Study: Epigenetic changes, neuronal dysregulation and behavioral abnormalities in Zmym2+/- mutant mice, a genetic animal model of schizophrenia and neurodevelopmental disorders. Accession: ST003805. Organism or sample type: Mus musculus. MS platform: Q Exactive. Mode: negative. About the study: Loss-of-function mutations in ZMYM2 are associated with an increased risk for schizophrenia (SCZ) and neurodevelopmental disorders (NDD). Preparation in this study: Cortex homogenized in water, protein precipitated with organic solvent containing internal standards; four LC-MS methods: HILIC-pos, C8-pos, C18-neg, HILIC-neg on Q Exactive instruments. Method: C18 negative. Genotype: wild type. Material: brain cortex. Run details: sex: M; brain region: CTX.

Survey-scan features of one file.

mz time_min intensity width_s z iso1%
210.033 0.96 2.7e5 3 - -
517.983 0.96 2.5e5 2 - -
737.742 0.96 2.5e5 2 - -
447.030 0.97 1.9e6 3 - -
171.006 0.97 1.8e6 2 - -
231.027 0.97 1.8e6 9 - -
672.911 0.97 1.2e6 9 - -
462.921 0.97 8.8e5 2 - -
451.002 0.97 7.3e5 9 - -
526.996 0.97 6.7e5 2 - -
267.970 0.97 5.9e5 2 - -
328.992 0.97 4.2e5 2 - -
348.043 0.97 4.2e5 2 - -
435.073 0.97 4.0e5 2 - -
587.018 0.97 3.3e5 1 - -
480.077 0.97 3.2e5 2 - -
522.941 0.97 3.0e5 2 - -
195.950 0.97 2.8e5 2 - -
491.058 0.97 2.7e5 3 - -
295.002 0.97 2.3e5 3 - -
428.846 0.97 1.3e6 9 - -
548.978 0.97 1.2e6 2 - -
544.923 0.97 7.9e5 3 - -
261.037 0.97 5.0e5 2 - -
500.868 0.97 4.5e5 3 - -
596.915 0.97 4.3e5 10 - -
506.968 0.97 4.2e5 2 - -
467.043 0.97 3.6e5 5 - -
371.015 0.97 3.4e5 3 - -
706.976 0.97 3.1e5 2 - -
412.869 0.97 2.6e5 2 - -
498.939 0.97 2.4e5 4 - -
185.012 0.97 2.4e5 2 - -
792.869 0.97 2.2e5 4 - -
270.976 0.97 2.2e5 2 - -
484.903 0.98 1.7e6 2 - -
446.947 0.98 1.5e6 9 - -
431.023 0.98 4.7e5 5 - -
582.879 0.98 4.4e5 4 - -
703.840 0.98 4.4e5 5 - -
